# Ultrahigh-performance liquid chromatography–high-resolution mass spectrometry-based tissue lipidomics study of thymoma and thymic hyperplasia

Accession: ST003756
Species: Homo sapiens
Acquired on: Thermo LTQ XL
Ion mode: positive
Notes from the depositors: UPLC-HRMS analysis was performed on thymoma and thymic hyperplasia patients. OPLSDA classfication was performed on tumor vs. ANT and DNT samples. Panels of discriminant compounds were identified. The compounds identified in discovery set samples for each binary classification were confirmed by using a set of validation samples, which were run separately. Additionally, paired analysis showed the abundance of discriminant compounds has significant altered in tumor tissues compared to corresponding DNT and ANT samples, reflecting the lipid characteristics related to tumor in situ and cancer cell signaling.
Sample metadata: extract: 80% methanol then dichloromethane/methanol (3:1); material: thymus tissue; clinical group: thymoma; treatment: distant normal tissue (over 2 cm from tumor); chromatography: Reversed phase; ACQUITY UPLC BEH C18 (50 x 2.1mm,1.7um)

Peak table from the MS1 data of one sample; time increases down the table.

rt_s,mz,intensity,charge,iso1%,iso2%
39,318.319,1.7e4,-,-,-
39,460.294,1.6e4,-,-,-
39,733.519,1.2e4,-,-,-
39,697.962,1.1e4,-,-,-
39,478.320,1.1e4,-,-,-
39,119.083,9.9e3,-,-,-
39,632.455,9.7e3,-,-,-
40,397.269,3.6e4,-,-,-
40,353.985,3.4e4,-,-,-
40,500.378,3.2e4,1,35,-
40,544.404,2.6e4,-,-,-
40,376.246,2.3e4,-,-,-
40,763.490,2.1e4,2,93,-
40,432.291,1.7e4,-,-,-
40,274.311,1.7e4,-,-,-
40,675.940,1.7e4,-,-,-
40,807.514,1.7e4,1,55,-
40,100.076,1.5e4,-,-,-
40,274.322,1.5e4,-,-,-
40,741.476,1.4e4,2,137,-
40,785.503,1.2e4,1,64,-
40,653.427,1.2e4,2,90,-
40,297.059,9.7e3,-,-,-
40,256.228,9.6e3,-,-,-
40,437.312,8.4e3,-,-,-
40,135.078,8.1e3,-,-,-
40,265.087,8.0e3,-,-,-
40,244.227,7.3e3,-,-,-
41,456.352,3.7e4,1,23,-
41,244.264,3.7e4,-,-,-
41,345.203,2.5e4,-,-,-
41,355.981,2.1e4,-,-,-
41,274.248,2.1e4,-,-,-
41,409.280,2.0e4,-,-,-
41,488.262,1.6e4,-,-,-
41,704.487,1.6e4,-,-,-
41,719.465,1.6e4,2,82,-
41,686.461,1.4e4,-,-,-
41,741.489,1.2e4,-,-,-
41,373.256,9.3e3,-,-,-
41,631.916,9.1e3,-,-,-
42,665.535,3.2e4,-,-,-
42,450.202,2.6e4,-,-,-
42,697.452,1.8e4,2,94,-
42,699.523,1.2e4,-,-,-
42,807.527,9.4e3,-,-,-
42,329.230,2.9e4,-,-,-
42,294.207,2.7e4,-,-,-
42,354.984,2.1e4,-,-,-
42,288.014,1.8e4,-,-,-
42,400.051,1.7e4,-,-,-
42,397.200,1.4e4,1,39,-
42,354.993,1.4e4,-,-,-
42,478.234,1.2e4,-,-,-
43,414.228,9.2e3,-,-,-
43,660.488,8.2e3,-,-,-
43,301.178,6.8e3,-,-,-
44,198.123,2.3e4,-,-,-
44,620.435,1.8e4,-,-,-
44,616.461,1.4e4,-,-,-
44,376.321,1.1e4,-,-,-
44,227.164,1.0e4,-,-,-
44,294.243,8.2e3,-,-,-
44,362.973,7.5e3,-,-,-
44,269.248,7.5e3,-,-,-
44,874.572,4.6e3,-,-,-
45,314.342,3.0e4,-,-,-
45,322.259,2.4e4,-,-,-
45,338.290,2.2e4,-,-,-
45,366.285,1.7e4,-,-,-
45,302.298,1.6e4,-,-,-
45,286.275,1.6e4,-,-,-
45,328.357,1.5e4,-,-,-
45,302.315,1.3e4,-,-,-
45,628.455,1.2e4,-,-,-
45,294.264,1.1e4,-,-,-
45,577.411,1.1e4,-,-,-
45,442.258,1.1e4,-,-,-
45,267.172,1.0e4,-,-,-
45,245.175,1.0e4,-,-,-
45,854.581,8.4e3,-,-,-
45,564.294,7.5e3,-,-,-
45,966.248,7.1e3,-,-,-
45,618.400,6.0e3,-,-,-
45,465.260,5.4e3,-,-,-
45,312.253,5.4e3,-,-,-
45,315.512,4.1e3,-,-,-
46,232.206,3.8e4,-,-,-
46,341.316,3.4e4,1,16,-
46,528.409,2.9e4,1,25,-
46,259.191,2.7e4,-,-,-
46,258.280,2.5e4,-,-,-
46,134.063,2.3e4,-,-,-
46,317.115,2.3e4,-,-,-
46,766.529,1.9e4,1,47,-
46,572.435,1.8e4,-,-,-
46,406.138,1.5e4,-,-,-
46,506.253,1.3e4,-,-,-
46,392.315,1.1e4,-,-,-
46,553.370,9.1e3,-,-,-
